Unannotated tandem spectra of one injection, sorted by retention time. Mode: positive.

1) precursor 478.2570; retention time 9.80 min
145.103: 54
156.059: 48
193.086: 74
222.079: 48
224.130: 50
291.207: 89
292.210: 52
336.812: 50
339.132: 72
399.219: 67
407.246: 100
436.501: 57
437.225: 98
437.246: 52

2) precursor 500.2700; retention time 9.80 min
110.043: 65
208.082: 46
210.084: 100
256.266: 63
329.157: 46
339.125: 57
352.401: 52
357.269: 46
360.179: 43
376.180: 57
419.198: 59
421.070: 46
442.052: 59
493.460: 78

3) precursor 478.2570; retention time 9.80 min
156.815: 53
157.066: 51
180.943: 45
201.169: 40
202.090: 51
215.114: 100
327.157: 62
417.258: 47
418.166: 47
432.307: 42
437.230: 89
438.208: 60
461.341: 42
461.358: 63

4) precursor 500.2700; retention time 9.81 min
97.069: 37
210.085: 38
213.043: 58
214.097: 40
248.216: 77
267.186: 40
303.158: 33
311.124: 43
321.248: 42
358.756: 60
359.280: 100
418.169: 35
460.250: 47
484.297: 43

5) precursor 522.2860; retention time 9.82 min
160.078: 100
194.067: 79
229.130: 58
281.147: 84
305.129: 76
346.104: 63
351.172: 68
355.048: 87
398.032: 76
435.785: 68
435.892: 74
463.269: 63
486.155: 68
489.895: 58

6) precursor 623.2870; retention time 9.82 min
83.092: 76
154.091: 22
194.994: 20
210.102: 19
306.868: 19
329.193: 19
333.213: 26
338.210: 35
356.237: 22
434.193: 100
451.842: 22
500.871: 20
597.474: 39
602.804: 19

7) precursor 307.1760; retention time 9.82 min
95.082: 41
107.087: 39
126.041: 63
142.084: 46
156.894: 60
165.056: 56
191.092: 79
201.163: 44
203.088: 44
237.133: 40
245.142: 44
250.967: 56
257.225: 63
267.001: 100

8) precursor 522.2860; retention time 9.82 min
102.067: 95
145.100: 71
161.126: 36
214.790: 38
220.113: 67
275.104: 69
295.166: 47
298.105: 56
298.151: 100
371.160: 53
436.154: 38
441.096: 53
443.321: 40
473.675: 56

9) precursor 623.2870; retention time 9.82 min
303.097: 54
312.339: 54
319.219: 57
321.939: 100
342.217: 70
343.136: 68
436.202: 54
446.723: 70
455.123: 57
513.482: 57
521.316: 68
522.327: 70
587.336: 65
606.462: 95

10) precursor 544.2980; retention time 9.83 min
174.018: 45
243.180: 45
311.293: 61
331.164: 47
333.786: 43
340.999: 67
344.190: 43
350.857: 43
362.058: 55
398.946: 43
426.758: 100
432.483: 84
462.386: 53
527.356: 98

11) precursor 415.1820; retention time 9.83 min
147.119: 52
149.124: 31
166.043: 42
211.144: 31
267.993: 34
273.110: 28
311.233: 30
311.242: 34
315.170: 31
329.005: 30
334.118: 30
359.138: 26
359.152: 100
360.185: 30

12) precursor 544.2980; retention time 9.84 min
174.033: 50
261.090: 53
264.263: 78
281.086: 53
295.154: 61
324.359: 53
337.210: 50
345.210: 56
361.153: 64
388.680: 100
403.360: 50
414.152: 58
461.861: 56

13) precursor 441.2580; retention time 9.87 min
121.103: 22
144.987: 25
189.022: 44
213.120: 22
262.130: 26
276.106: 33
399.200: 100
400.286: 26
401.211: 40
401.268: 31
401.304: 26
406.241: 28
427.887: 29
433.039: 22

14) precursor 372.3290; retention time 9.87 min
81.073: 26
143.085: 27
175.114: 28
206.019: 27
227.170: 24
231.132: 43
258.182: 26
266.994: 100
267.008: 24
267.992: 42
287.079: 24
289.170: 41
331.208: 49
341.059: 27

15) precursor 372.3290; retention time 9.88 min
73.048: 41
128.071: 33
251.104: 31
266.998: 51
272.153: 51
272.164: 36
299.117: 74
312.191: 78
316.210: 38
331.114: 45
331.201: 62
331.230: 51
333.159: 100
336.206: 40

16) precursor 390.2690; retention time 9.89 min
109.076: 82
163.118: 82
201.008: 100
205.070: 75
208.127: 63
217.052: 63
247.211: 63
313.170: 87
332.142: 60
341.197: 65
344.156: 60
349.176: 60
388.173: 87
390.272: 63

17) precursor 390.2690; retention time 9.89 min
87.970: 15
125.078: 30
149.020: 18
149.028: 14
222.098: 19
226.131: 100
265.129: 19
291.202: 14
349.117: 18
349.215: 22
349.233: 17
351.175: 16
363.369: 19
368.242: 14

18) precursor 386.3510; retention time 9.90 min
185.141: 2
304.300: 100
305.300: 10

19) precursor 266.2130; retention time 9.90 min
83.092: 33
98.983: 100
98.990: 40
102.912: 26
108.081: 17
128.113: 28
140.111: 17
156.887: 20
167.053: 19
181.153: 24
208.120: 27
210.090: 15
251.070: 24
266.211: 21

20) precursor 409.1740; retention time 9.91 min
89.061: 6
165.054: 5
175.158: 11
198.049: 17
209.200: 7
210.186: 100
210.238: 5
211.196: 14
237.047: 5
281.310: 6
369.167: 5
369.186: 8
392.340: 7
392.358: 7

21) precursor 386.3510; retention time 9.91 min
304.301: 100
305.306: 15

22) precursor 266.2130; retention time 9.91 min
69.073: 13
98.975: 19
98.985: 100
102.095: 14
126.060: 16
135.128: 29
147.120: 17
154.128: 17
209.117: 17
210.097: 17
237.061: 13
238.212: 26
251.168: 21
266.216: 24

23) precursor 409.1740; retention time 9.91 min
71.084: 6
95.086: 5
156.137: 5
175.003: 6
210.185: 100
211.181: 5
211.196: 11
231.124: 9
266.858: 7
350.847: 5
351.197: 7
364.006: 6
369.097: 5
369.143: 12

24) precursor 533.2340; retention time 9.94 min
80.951: 40
207.024: 25
222.991: 30
279.101: 26
289.183: 51
356.988: 27
398.297: 30
401.804: 46
438.194: 30
441.948: 29
458.240: 100
471.042: 30
512.359: 26
516.376: 26

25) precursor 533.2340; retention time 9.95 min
133.014: 41
261.075: 78
335.243: 100
357.916: 47
365.143: 37
365.225: 45
378.267: 37
393.245: 47
406.173: 37
493.206: 39
502.293: 41
516.360: 45

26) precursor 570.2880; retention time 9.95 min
247.127: 54
263.258: 46
323.174: 48
352.241: 54
401.990: 60
424.263: 50
445.171: 100
447.872: 58
503.327: 52
511.306: 48
518.264: 69
527.303: 54
552.099: 48
568.480: 52

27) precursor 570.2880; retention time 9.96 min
89.058: 44
112.118: 100
154.050: 48
156.039: 53
172.925: 35
311.285: 48
356.161: 39
370.290: 68
373.160: 48
429.247: 35
445.028: 39
521.545: 40
547.855: 40
563.944: 48

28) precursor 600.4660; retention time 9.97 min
210.085: 7
215.129: 100
215.159: 3
216.133: 9
310.095: 3
311.294: 69
311.311: 18
312.296: 9
312.313: 6
351.092: 3
371.167: 9
422.692: 4
491.248: 4
555.754: 3

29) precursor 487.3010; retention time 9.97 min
95.083: 3
249.089: 3
274.132: 6
287.150: 4
326.178: 3
365.151: 100
365.186: 3
372.171: 3
385.243: 4
415.247: 6
430.209: 3
442.328: 3
450.228: 5
470.323: 3

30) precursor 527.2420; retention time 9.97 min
101.096: 68
110.036: 50
196.866: 59
201.110: 45
206.052: 68
229.204: 52
286.148: 68
303.215: 93
324.329: 52
341.141: 73
341.161: 100
365.139: 48
417.271: 55
428.121: 55

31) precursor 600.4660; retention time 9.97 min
215.128: 100
233.170: 4
249.077: 3
305.247: 3
311.297: 61
312.288: 9
312.303: 16
324.224: 5
353.290: 5
371.176: 8
480.655: 6
485.059: 3
554.356: 5
577.329: 3

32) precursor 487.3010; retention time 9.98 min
188.941: 3
233.081: 3
253.062: 3
280.164: 3
305.163: 4
363.043: 3
364.781: 3
365.149: 100
366.152: 3
383.154: 3
405.137: 6
406.168: 5
430.151: 3
478.131: 4

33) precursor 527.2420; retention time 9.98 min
228.209: 55
229.210: 58
262.145: 50
273.171: 55
324.325: 50
331.857: 65
339.858: 55
354.902: 50
359.135: 62
368.807: 87
371.162: 100
371.805: 65
487.041: 55
499.336: 65

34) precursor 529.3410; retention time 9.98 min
206.044: 100
206.059: 14
210.086: 24
211.101: 6
281.144: 6
324.327: 65
365.132: 14
365.143: 48
365.161: 15
391.365: 19
391.383: 22
392.363: 7
406.184: 7
529.342: 6

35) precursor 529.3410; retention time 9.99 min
110.041: 9
138.061: 11
206.046: 100
210.081: 12
210.089: 26
211.094: 11
315.163: 11
324.316: 15
324.330: 42
325.331: 18
345.191: 13
365.149: 51
391.364: 27
406.167: 12

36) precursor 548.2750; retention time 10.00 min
121.064: 51
142.062: 63
257.122: 49
257.987: 59
319.090: 54
337.145: 88
339.259: 51
372.189: 71
393.129: 68
448.222: 49
496.242: 76
496.275: 100
503.117: 59
529.403: 100

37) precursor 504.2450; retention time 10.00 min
208.137: 13
261.130: 23
319.110: 13
344.204: 22
344.868: 13
348.181: 17
365.214: 20
422.135: 34
423.097: 19
423.119: 47
424.149: 53
461.380: 14
473.212: 14
487.350: 100

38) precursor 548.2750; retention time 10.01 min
105.078: 100
131.071: 32
249.179: 34
275.170: 51
292.219: 35
303.149: 37
345.970: 37
350.196: 49
376.174: 37
398.169: 44
410.265: 43
422.791: 47
452.792: 34
478.260: 35

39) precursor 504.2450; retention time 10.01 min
170.057: 27
211.100: 25
260.116: 40
283.275: 29
381.126: 61
382.958: 21
422.148: 76
423.107: 29
424.141: 28
424.155: 100
442.171: 20
445.986: 22
447.058: 40
489.144: 29

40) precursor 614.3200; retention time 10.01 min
73.067: 5
106.076: 5
144.999: 6
227.201: 100
228.208: 43
229.153: 5
283.262: 4
293.141: 7
359.273: 5
375.998: 4
421.085: 5
502.119: 4
551.289: 7
598.437: 6

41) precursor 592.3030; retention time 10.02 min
189.116: 51
235.140: 47
417.288: 64
437.139: 51
465.167: 55
501.689: 94
510.932: 70
521.500: 55
528.252: 92
533.336: 51
546.333: 51
551.313: 81
552.945: 57
578.528: 100

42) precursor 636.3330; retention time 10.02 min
130.043: 63
239.158: 49
272.926: 100
313.211: 47
380.205: 47
382.959: 65
419.013: 98
423.101: 45
423.848: 67
494.113: 55
516.312: 49
521.256: 45
556.024: 45
571.300: 65

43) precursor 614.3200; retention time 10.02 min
115.086: 11
131.069: 7
223.117: 8
227.198: 100
227.213: 36
228.200: 12
228.211: 8
334.210: 9
336.195: 8
359.290: 22
472.888: 9
503.668: 8
515.080: 9
597.079: 12

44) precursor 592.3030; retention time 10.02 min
155.099: 98
158.068: 53
184.074: 67
243.097: 51
337.123: 51
447.238: 53
472.250: 100
482.351: 53
506.073: 60
507.079: 63
515.314: 51
551.356: 72
564.220: 65
575.442: 56

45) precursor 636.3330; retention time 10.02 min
95.088: 67
133.089: 65
343.218: 35
357.108: 38
392.227: 37
424.150: 38
435.784: 44
509.307: 38
543.189: 37
554.908: 38
557.205: 100
575.317: 75
577.334: 48
596.084: 37

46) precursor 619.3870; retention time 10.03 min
105.073: 65
163.083: 89
217.070: 46
259.168: 50
325.161: 54
329.147: 52
382.200: 78
461.969: 50
537.987: 48
551.282: 67
574.208: 52
579.293: 100
586.504: 48
601.479: 46

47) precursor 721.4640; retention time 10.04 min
235.030: 1
281.257: 1
316.876: 2
390.901: 2
393.318: 1
468.160: 1
500.147: 1
510.210: 1
587.331: 1
605.287: 2
616.886: 2
639.229: 1
695.414: 2
721.473: 100

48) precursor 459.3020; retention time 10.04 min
150.133: 31
163.076: 31
181.138: 31
231.021: 67
231.813: 33
287.190: 41
331.283: 33
334.716: 50
337.116: 38
357.146: 39
357.159: 64
361.249: 33
375.173: 100
404.698: 33

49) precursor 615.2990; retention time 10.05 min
133.088: 57
177.111: 76
233.048: 57
237.151: 95
265.153: 57
301.079: 100
313.317: 86
392.905: 57
407.205: 54
515.012: 68
531.494: 57
534.204: 57
569.185: 62
582.868: 89

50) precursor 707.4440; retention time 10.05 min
81.063: 1
109.104: 1
124.048: 1
189.051: 1
267.051: 1
430.314: 1
456.222: 1
462.092: 1
535.278: 2
552.629: 3
613.697: 1
619.841: 1
639.339: 1
707.454: 100

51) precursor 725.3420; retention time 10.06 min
278.194: 5
335.152: 5
545.280: 9
545.298: 8
561.336: 5
583.070: 5
605.316: 47
606.331: 9
643.003: 8
661.385: 7
665.331: 100
666.322: 10
666.347: 24
673.473: 5

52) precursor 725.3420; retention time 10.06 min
504.767: 1
545.299: 1
551.257: 1
571.125: 1
603.009: 1
605.318: 1
606.322: 1
631.634: 1
665.333: 20
666.338: 7
666.359: 3
682.404: 1
683.475: 1
725.351: 100

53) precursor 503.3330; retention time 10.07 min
139.113: 58
152.145: 29
221.127: 27
269.189: 37
315.106: 68
363.175: 70
380.127: 100
381.118: 63
381.132: 34
403.140: 35
421.197: 29
422.164: 55
423.092: 32
478.431: 29

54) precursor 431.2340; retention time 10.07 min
81.071: 60
98.973: 50
127.076: 57
205.121: 50
287.217: 100
307.196: 75
313.206: 50
348.868: 55
365.146: 62
371.351: 60
389.244: 52
390.300: 60
391.213: 62
423.736: 82

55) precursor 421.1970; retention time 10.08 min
136.118: 6
146.993: 5
162.144: 9
203.047: 5
230.097: 6
237.092: 8
253.210: 10
256.125: 11
262.958: 7
271.156: 7
339.057: 8
341.267: 100
341.284: 35
376.313: 6

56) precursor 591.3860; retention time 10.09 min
142.943: 64
219.029: 42
256.154: 98
291.057: 58
302.141: 49
374.192: 67
404.830: 64
424.218: 44
474.092: 62
499.185: 44
509.187: 44
525.322: 44
531.348: 62
544.245: 100

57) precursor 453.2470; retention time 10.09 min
299.934: 3
317.201: 3
337.848: 2
371.164: 100
371.191: 5
372.162: 13
372.176: 16

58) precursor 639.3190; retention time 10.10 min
100.965: 64
255.092: 75
259.038: 69
327.111: 72
372.163: 72
434.330: 56
465.122: 56
503.324: 56
523.211: 61
554.143: 56
575.940: 56
595.595: 100
596.285: 61
600.369: 81

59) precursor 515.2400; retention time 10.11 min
231.061: 30
236.151: 38
245.048: 22
291.756: 27
302.752: 24
338.843: 27
344.174: 19
392.205: 26
402.164: 35
415.125: 28
416.926: 22
433.139: 100
434.137: 26
499.419: 19

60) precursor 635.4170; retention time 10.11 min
224.997: 31
333.200: 30
350.146: 29
371.171: 26
408.800: 26
434.103: 31
459.214: 100
509.064: 36
530.975: 27
535.066: 29
553.042: 30
553.074: 52
573.969: 27
595.407: 36

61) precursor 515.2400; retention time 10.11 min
89.064: 74
137.071: 58
185.103: 45
193.127: 49
200.129: 100
219.121: 47
224.102: 53
224.952: 47
227.209: 72
258.112: 55
316.187: 62
442.316: 45
455.311: 49
475.351: 64

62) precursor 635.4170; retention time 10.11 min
209.129: 9
249.187: 7
280.157: 7
285.070: 7
325.183: 7
357.219: 8
407.243: 8
486.690: 11
506.978: 9
536.271: 8
554.101: 11
576.063: 9
612.560: 9
635.421: 100

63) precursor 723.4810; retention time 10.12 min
189.021: 53
210.093: 100
350.259: 29
375.266: 64
411.204: 40
420.086: 36
436.134: 29
528.140: 73
534.422: 77
574.287: 30
577.408: 49
608.302: 33
623.411: 30
658.869: 34

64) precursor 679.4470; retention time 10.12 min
156.074: 48
175.066: 54
209.166: 100
216.099: 54
366.204: 52
387.142: 43
420.073: 48
442.795: 52
537.301: 76
549.199: 50
558.328: 63
579.844: 70
591.014: 41
594.303: 74

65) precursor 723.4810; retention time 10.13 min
143.101: 3
343.280: 4
493.330: 3
547.189: 4
573.834: 3
639.357: 3
640.814: 4
665.309: 3
669.066: 3
678.464: 3
683.287: 3
683.343: 8
706.576: 3
723.486: 100

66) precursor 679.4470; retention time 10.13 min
301.731: 35
321.081: 35
355.184: 41
406.214: 50
421.092: 48
424.151: 100
518.356: 41
563.099: 48
574.961: 37
586.727: 37
594.242: 44
596.955: 39
661.498: 65
677.177: 52

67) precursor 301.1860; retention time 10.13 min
105.068: 9
105.074: 5
109.101: 13
117.068: 11
131.086: 37
133.102: 100
134.104: 12
143.085: 9
143.095: 8
147.120: 5
159.114: 8
160.120: 5
173.133: 47
174.138: 5

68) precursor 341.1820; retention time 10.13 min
105.070: 11
109.099: 11
131.079: 7
131.084: 17
131.093: 11
133.101: 82
155.112: 11
157.103: 15
159.115: 16
173.037: 13
173.133: 100
175.016: 12
300.235: 38
301.074: 8

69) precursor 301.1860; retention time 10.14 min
91.057: 7
105.071: 9
109.103: 13
117.067: 3
131.085: 22
133.102: 100
134.102: 4
147.111: 4
147.119: 5
157.100: 4
159.114: 5
173.135: 25
185.134: 10
200.141: 3

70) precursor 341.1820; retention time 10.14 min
109.099: 11
121.002: 11
123.043: 10
131.087: 27
133.102: 100
147.116: 10
147.124: 12
159.116: 9
160.120: 9
173.130: 45
173.141: 42
301.068: 10
301.083: 37
341.186: 13

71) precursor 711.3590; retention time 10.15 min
239.127: 2
391.212: 2
403.256: 3
442.972: 2
531.313: 2
586.797: 5
591.337: 4
625.723: 2
649.347: 2
651.348: 16
652.367: 4
666.396: 3
707.214: 6
711.369: 100

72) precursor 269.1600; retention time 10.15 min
95.088: 12
100.985: 8
103.097: 8
143.087: 8
156.090: 7
157.051: 9
167.086: 7
171.083: 72
171.134: 10
172.085: 8
213.129: 100
214.139: 21
226.137: 8
227.130: 16

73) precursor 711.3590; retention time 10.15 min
369.838: 11
453.046: 8
530.094: 7
586.221: 7
591.070: 9
591.343: 12
592.331: 10
630.952: 13
630.979: 8
651.354: 100
652.348: 23
657.347: 11
665.051: 6
671.288: 7

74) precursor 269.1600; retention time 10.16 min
91.060: 8
109.094: 7
121.106: 7
135.090: 8
143.082: 11
149.068: 17
171.080: 100
171.091: 24
213.118: 11
213.129: 54
225.130: 21
227.144: 19
227.156: 8
236.124: 7

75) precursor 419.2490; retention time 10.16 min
133.084: 42
168.999: 45
204.116: 100
220.141: 40
251.124: 42
289.154: 50
295.052: 43
307.146: 47
319.208: 40
321.222: 40
333.150: 48
376.260: 40
377.204: 50
401.277: 50

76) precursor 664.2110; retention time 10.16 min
281.079: 29
344.274: 34
344.313: 45
345.307: 38
376.904: 29
394.927: 33
535.210: 30
536.370: 43
552.263: 100
554.258: 27
572.169: 39
582.968: 27
600.804: 50
619.420: 29

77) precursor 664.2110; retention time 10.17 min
165.128: 5
339.270: 3
346.301: 3
362.091: 4
387.271: 3
442.320: 6
467.200: 4
500.852: 3
545.240: 3
552.262: 3
554.260: 12
555.274: 6
566.357: 6
664.220: 100

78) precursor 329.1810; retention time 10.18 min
145.072: 3
171.087: 14
187.112: 100
187.121: 37
188.117: 18
188.132: 6
188.149: 4
199.107: 6
213.126: 21
214.136: 9
227.147: 12
238.194: 3
244.763: 3
284.244: 6

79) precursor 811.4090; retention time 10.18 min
301.079: 6
423.335: 5
448.301: 5
562.307: 8
626.205: 7
640.952: 5
664.863: 8
683.929: 5
730.231: 5
730.903: 4
753.933: 6
767.266: 5
768.386: 5
811.418: 100

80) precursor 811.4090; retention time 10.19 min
186.138: 6
213.063: 6
260.046: 7
467.986: 6
535.749: 8
536.377: 7
771.090: 6
811.410: 100

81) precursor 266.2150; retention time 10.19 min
69.051: 38
81.078: 40
93.071: 52
95.083: 73
95.093: 78
98.982: 100
108.049: 51
170.086: 62
197.141: 47
210.136: 63
235.104: 52
236.209: 40
238.089: 41
251.078: 36

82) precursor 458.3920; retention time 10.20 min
89.065: 5
121.065: 4
130.887: 5
165.092: 4
171.029: 4
239.116: 4
282.108: 5
286.148: 5
288.242: 7
295.175: 5
315.799: 6
339.327: 100
340.334: 31
409.264: 4

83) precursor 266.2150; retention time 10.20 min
80.976: 20
95.059: 22
98.986: 100
101.956: 27
126.037: 23
140.999: 18
157.098: 12
169.986: 12
174.095: 17
180.171: 12
183.121: 29
207.098: 14
209.132: 23
220.110: 24

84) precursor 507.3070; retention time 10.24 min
247.113: 18
247.143: 21
285.971: 16
338.267: 17
371.159: 19
376.140: 12
381.854: 21
383.105: 25
385.123: 57
421.221: 12
426.145: 18
462.923: 18
467.204: 100
467.226: 33

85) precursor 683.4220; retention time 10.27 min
256.953: 56
265.169: 37
301.072: 37
336.233: 100
394.261: 36
401.238: 49
505.336: 92
536.854: 41
559.107: 69
567.403: 36
575.313: 36
585.310: 56
638.399: 37
643.264: 46

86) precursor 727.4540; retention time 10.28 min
184.081: 2
211.085: 4
309.040: 2
372.169: 2
399.175: 4
456.989: 3
495.144: 4
512.183: 3
570.292: 3
644.938: 2
646.960: 3
671.351: 5
687.094: 3
727.463: 100

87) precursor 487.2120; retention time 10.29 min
105.035: 3
135.115: 2
227.100: 2
248.193: 3
289.076: 3
289.138: 2
296.160: 2
303.175: 2
340.070: 2
365.146: 100
371.164: 6
371.183: 4
372.159: 3
469.342: 2

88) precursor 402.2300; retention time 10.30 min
166.919: 9
203.063: 100
203.072: 52
203.081: 20
204.070: 19
247.067: 5
260.839: 9
263.823: 5
279.174: 7
310.320: 6
359.247: 5
361.221: 7
384.293: 6
402.232: 9

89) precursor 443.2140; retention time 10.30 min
97.102: 32
112.086: 41
137.064: 31
184.078: 41
225.163: 32
241.097: 47
268.050: 32
275.117: 82
281.010: 32
291.182: 32
315.169: 41
361.175: 31
401.131: 38
425.415: 100

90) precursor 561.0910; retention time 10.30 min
171.135: 53
190.948: 53
217.041: 45
225.175: 45
233.127: 50
243.122: 72
270.136: 47
297.131: 60
377.141: 60
387.145: 45
439.153: 100
443.326: 58
543.277: 65
544.331: 55

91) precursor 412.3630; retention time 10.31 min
173.097: 4
183.002: 5
212.113: 5
228.908: 4
231.228: 8
261.190: 4
293.231: 6
330.861: 4
371.165: 100
371.270: 6
372.145: 4
372.166: 26
372.183: 7
380.188: 5

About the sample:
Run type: blank
Dataset: CoverCrop RootExudates LCMS/MS DDA
MassIVE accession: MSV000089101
